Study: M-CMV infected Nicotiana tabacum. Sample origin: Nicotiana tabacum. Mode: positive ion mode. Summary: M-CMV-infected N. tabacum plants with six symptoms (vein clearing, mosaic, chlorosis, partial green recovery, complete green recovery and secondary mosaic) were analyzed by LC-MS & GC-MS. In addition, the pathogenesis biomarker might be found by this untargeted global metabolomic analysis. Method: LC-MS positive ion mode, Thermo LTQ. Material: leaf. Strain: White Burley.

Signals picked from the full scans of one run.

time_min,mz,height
5.38,795.0,2.7e4
5.38,893.6,2.5e4
5.38,892.7,2.2e4
5.38,312.3,2.2e4
5.38,923.9,2.1e4
5.38,761.5,1.9e4
5.38,835.6,1.8e4
5.38,394.5,1.8e4
5.38,815.7,1.8e4
5.38,388.3,1.6e4
5.38,788.4,1.6e4
5.38,793.9,1.4e4
5.38,915.9,1.3e4
5.38,979.8,1.3e4
5.38,915.0,1.2e4
5.38,656.7,1.2e4
5.38,585.1,1.2e4
5.38,676.7,1.1e4
5.38,523.6,1.1e4
5.38,813.7,1.1e4
5.38,655.7,1.1e4
5.38,829.8,1.1e4
5.38,445.4,1.1e4
5.39,369.4,5.2e4
5.39,967.9,3.3e4
5.39,353.3,3.2e4
5.39,311.3,2.8e4
5.39,395.4,2.7e4
5.39,902.8,2.2e4
5.39,971.0,2.1e4
5.39,977.3,1.9e4
5.39,387.3,1.9e4
5.39,836.0,1.7e4
5.39,906.4,1.5e4
5.39,853.2,1.3e4
5.39,784.5,1.3e4
5.39,789.8,1.0e4
5.40,582.8,5.8e4
5.40,857.7,1.7e4
5.40,981.0,1.7e4
5.40,951.9,1.3e4
5.40,950.8,1.2e4
5.40,681.9,1.0e4
5.40,758.6,1.0e4
5.41,511.5,3.6e4
5.41,715.3,3.1e4
5.41,743.7,2.2e4
5.41,834.6,2.2e4
5.41,714.5,1.7e4
5.41,879.0,1.5e4
5.41,526.8,1.4e4
5.41,738.6,1.2e4
5.41,739.5,1.1e4
5.41,638.7,3.4e4
5.41,300.3,3.2e4
5.41,419.6,2.8e4
5.41,866.0,2.4e4
5.41,425.6,2.0e4
5.41,231.3,1.7e4
5.41,233.3,1.7e4
5.41,576.6,1.5e4
5.41,245.3,1.4e4
5.41,914.6,1.4e4
5.41,464.8,1.4e4
5.41,179.4,1.3e4
5.41,644.9,1.2e4
5.41,964.8,1.0e4
5.42,215.2,2.3e4
5.42,611.9,1.7e4
5.42,912.9,1.5e4
5.42,911.7,1.4e4
5.42,601.2,1.1e4
5.43,845.7,5.2e4
5.43,479.4,2.6e4
5.43,663.7,2.1e4
5.43,631.8,2.0e4
5.43,396.4,1.5e4
5.43,463.2,1.4e4
5.43,918.3,1.3e4
5.43,737.7,1.3e4
5.43,955.8,1.2e4
5.43,540.5,4.8e4
5.43,476.4,1.5e4
5.43,926.8,1.2e4
5.44,801.7,4.7e4
5.44,345.4,4.2e4
5.44,95.4,3.7e4
5.44,945.7,2.6e4
5.44,620.6,2.2e4
5.44,286.4,1.9e4
5.44,751.8,1.8e4
5.44,945.0,1.5e4
5.44,462.5,1.1e4
5.44,549.6,1.0e4
5.45,843.8,3.7e4
5.45,605.3,3.5e4
5.45,294.8,2.6e4
5.45,672.9,1.3e4
5.45,553.6,1.2e4
5.45,535.5,1.2e4
5.45,691.3,1.1e4
5.45,940.0,1.1e4
5.45,942.7,1.0e4
5.46,882.6,5.2e4
5.46,353.5,3.1e4
5.46,991.8,2.2e4
5.46,940.8,1.9e4
5.46,563.6,1.8e4
5.46,348.3,1.6e4
5.46,977.7,1.6e4
5.46,614.2,1.3e4
5.46,214.4,1.3e4
5.46,943.7,1.2e4
5.46,536.3,1.1e4
5.46,675.7,9.9e3
5.46,518.5,4.4e4
5.46,644.6,2.3e4
5.46,910.9,2.3e4
5.46,209.2,2.0e4
5.46,877.8,1.9e4
5.46,932.4,1.8e4
5.46,946.8,1.7e4
5.46,927.9,1.4e4
5.46,615.5,1.3e4
5.46,979.9,1.2e4
5.46,936.9,1.2e4
5.46,842.7,1.2e4
5.46,671.4,1.1e4
5.46,752.8,1.1e4
5.46,355.5,1.0e4
5.47,719.7,3.5e4
5.47,817.8,2.3e4
5.47,795.6,2.0e4
5.47,906.7,1.9e4
5.47,814.5,1.5e4
5.47,558.3,1.5e4
5.47,333.4,1.4e4
5.47,837.8,1.3e4
5.47,359.4,1.0e4
5.48,863.8,3.6e4
5.48,880.6,3.2e4
5.48,879.9,3.0e4
5.48,332.2,2.6e4
5.48,641.7,2.6e4
5.48,531.7,2.4e4
5.48,853.8,2.3e4
5.48,313.4,1.7e4
5.48,684.9,1.6e4
5.48,803.9,1.5e4
5.48,897.5,1.4e4
5.48,982.5,1.4e4
5.48,807.8,1.3e4
5.48,341.4,1.3e4
5.48,808.7,1.3e4
5.48,869.7,1.3e4
5.48,351.5,1.2e4
5.48,350.5,1.1e4
5.48,931.6,1.0e4
5.48,692.8,1.0e4
5.48,235.2,1.0e4
5.48,658.6,1.0e4
5.48,922.9,2.3e4
5.48,608.4,1.8e4
5.48,367.4,1.8e4
5.48,629.3,1.3e4
5.48,368.4,1.0e4
5.48,464.4,1.0e4
5.49,397.3,4.6e4
5.49,323.5,4.3e4
5.49,578.5,4.2e4
5.49,233.2,3.7e4
5.49,689.6,2.8e4
5.49,816.8,2.4e4
5.49,706.8,2.1e4
5.49,624.6,1.9e4
5.49,627.1,1.8e4
5.49,823.7,1.7e4
5.49,231.3,1.6e4
5.49,891.4,1.6e4
5.49,921.8,1.5e4
5.49,625.5,1.5e4
5.49,160.4,1.4e4
5.49,179.2,1.4e4
5.49,431.3,1.1e4
5.49,643.7,1.0e4
5.49,173.1,1.0e4
5.49,516.2,9.9e3
5.50,695.7,4.7e4
5.50,554.8,3.8e4
5.50,338.2,3.0e4
5.50,513.6,2.8e4
5.50,690.4,2.6e4
5.50,663.4,2.5e4
5.50,558.8,1.9e4
5.50,793.7,1.5e4
5.50,899.5,1.3e4
5.50,363.3,1.2e4
5.50,914.0,1.2e4
5.50,801.3,1.2e4
5.50,648.4,1.1e4
5.50,754.9,1.1e4
5.50,226.3,1.1e4
5.50,619.6,4.3e4
5.50,618.8,3.2e4
5.50,819.8,2.8e4
5.50,927.0,2.0e4
5.50,822.7,1.9e4
5.50,809.8,1.8e4
5.50,704.7,1.7e4
5.50,921.2,1.4e4
5.50,642.7,1.4e4
5.50,917.8,1.4e4
5.50,850.7,1.2e4
5.50,687.6,1.2e4
5.50,998.6,1.1e4
5.51,612.4,5.7e4
5.51,780.7,5.4e4
5.51,610.4,4.0e4
5.51,779.8,3.8e4
5.51,375.4,3.8e4
5.51,709.7,3.5e4
5.51,679.7,3.2e4
5.51,705.8,3.2e4
5.51,761.8,3.1e4
5.51,862.8,3.0e4
5.51,611.4,2.8e4
5.51,617.7,2.4e4
5.51,810.7,2.2e4
5.51,327.4,2.2e4
5.51,844.8,2.1e4
5.51,609.9,2.0e4
5.51,735.8,1.9e4
5.51,865.9,1.9e4
5.51,791.8,1.8e4
5.51,777.8,1.5e4
5.51,805.8,1.5e4
5.51,294.4,1.5e4
5.51,640.4,1.5e4
5.51,407.4,1.3e4
5.51,422.3,1.3e4
5.51,282.5,1.2e4
5.51,985.8,1.2e4
5.51,955.9,1.2e4
5.51,684.4,1.2e4
5.51,580.6,1.1e4
5.51,867.9,1.1e4
5.52,837.6,5.7e4
5.52,845.8,5.6e4
5.52,426.3,4.5e4
5.52,815.7,3.1e4
5.52,840.6,3.1e4
5.52,833.8,2.9e4
5.52,859.9,2.4e4
5.52,854.7,2.3e4
5.52,958.8,2.1e4
5.52,821.7,2.0e4
5.52,841.5,2.0e4
5.52,425.5,1.8e4
5.52,975.7,1.6e4
5.52,876.6,1.6e4
5.52,789.6,1.5e4
5.52,708.8,1.4e4
5.52,989.9,1.3e4
5.52,369.6,1.3e4
5.52,790.7,1.3e4
5.52,674.5,1.3e4
5.52,963.0,1.3e4
5.52,920.6,1.2e4
5.52,992.7,1.2e4
5.52,228.3,1.2e4
5.52,985.1,1.2e4
5.52,900.7,1.0e4
5.52,601.5,4.9e4
5.52,908.7,4.5e4
5.52,885.0,4.4e4
5.52,583.6,4.1e4
5.52,384.3,4.0e4
5.52,600.6,3.8e4
5.52,722.8,3.5e4
5.52,928.4,3.4e4
5.52,767.7,2.9e4
5.52,427.4,2.7e4
5.52,583.0,2.7e4
5.52,932.0,2.3e4
5.52,683.8,1.9e4
5.52,797.0,1.9e4
5.52,707.8,1.8e4
5.52,944.7,1.7e4
5.52,773.7,1.5e4
5.52,731.4,1.3e4
5.52,939.6,1.2e4
5.52,727.6,1.1e4
5.53,691.7,5.5e4
5.53,677.7,5.1e4
5.53,546.5,4.5e4
5.53,718.5,3.3e4
5.53,539.7,3.3e4
5.53,842.4,3.3e4
5.53,445.5,3.2e4
5.53,590.6,3.1e4
5.53,782.8,2.5e4
5.53,507.7,2.3e4
5.53,800.8,2.2e4
5.53,551.7,2.1e4
5.53,433.5,1.9e4
5.53,796.5,1.8e4
5.53,812.6,1.7e4
5.53,875.7,1.6e4
5.53,535.8,1.5e4
5.53,734.0,1.5e4
5.53,635.8,1.5e4
5.53,283.3,1.3e4
5.53,756.7,1.0e4
5.54,718.1,5.4e4
5.54,423.4,4.3e4
5.54,288.5,3.3e4
5.54,881.9,3.1e4
5.54,715.7,2.4e4
5.54,424.4,2.3e4
5.54,105.6,2.0e4
5.54,371.3,2.0e4
5.54,878.7,2.0e4
5.54,428.3,1.9e4
5.54,463.3,1.9e4
5.54,376.5,1.8e4
5.54,458.5,1.7e4
5.54,728.7,1.6e4
5.54,200.1,1.4e4
5.54,888.7,4.8e4
5.54,502.5,2.8e4
5.54,336.4,2.7e4
5.54,686.6,2.2e4
5.54,414.5,2.1e4
5.54,729.7,1.8e4
5.54,811.5,1.2e4
5.54,627.8,1.2e4
5.54,312.4,1.1e4
5.55,584.5,3.9e4
5.55,599.6,2.5e4
5.55,565.6,2.1e4
5.55,904.8,1.9e4
5.55,818.8,1.7e4
5.55,335.4,1.7e4
5.56,172.2,1.4e4
5.56,703.7,2.4e4
5.56,570.6,1.7e4
5.56,352.4,1.3e4
5.56,754.5,1.1e4
5.56,353.3,1.1e4
5.57,716.6,3.1e4
5.57,567.6,2.5e4
5.57,773.9,1.7e4
5.57,901.2,1.5e4
5.57,671.9,1.4e4
5.57,343.5,1.2e4
5.57,972.9,1.2e4
5.58,905.9,3.3e4
5.58,973.2,2.0e4
5.58,344.5,1.4e4
5.58,631.4,1.0e4
5.58,719.7,4.1e4
5.58,846.8,3.3e4
5.58,627.2,2.3e4
5.58,705.8,2.3e4
5.58,782.7,1.7e4
5.58,626.4,1.4e4
5.58,925.9,1.3e4
5.58,815.9,1.2e4
5.58,923.1,1.1e4
5.58,623.7,1.1e4
5.58,461.5,1.0e4
5.58,982.1,1.0e4
5.59,787.8,2.8e4
5.59,881.4,2.1e4
5.59,536.1,1.4e4
5.59,916.0,1.3e4
5.59,971.6,1.1e4
5.60,289.3,3.3e4
5.60,910.8,2.7e4
5.60,832.8,2.2e4
5.60,794.1,1.5e4
5.61,329.4,5.7e4
5.61,843.8,5.4e4
5.61,337.4,3.1e4
5.61,606.6,2.6e4
5.61,891.9,1.5e4
5.61,255.3,1.5e4
5.61,495.0,1.4e4
5.61,277.4,1.1e4
5.61,551.2,1.1e4
5.61,693.7,1.1e4
5.61,544.5,4.9e4
5.61,522.5,4.8e4
5.61,820.9,2.7e4
5.61,849.8,2.7e4
5.61,729.8,2.7e4
5.61,351.5,2.6e4
5.61,629.3,2.3e4
5.61,789.8,2.2e4
5.61,291.3,2.2e4
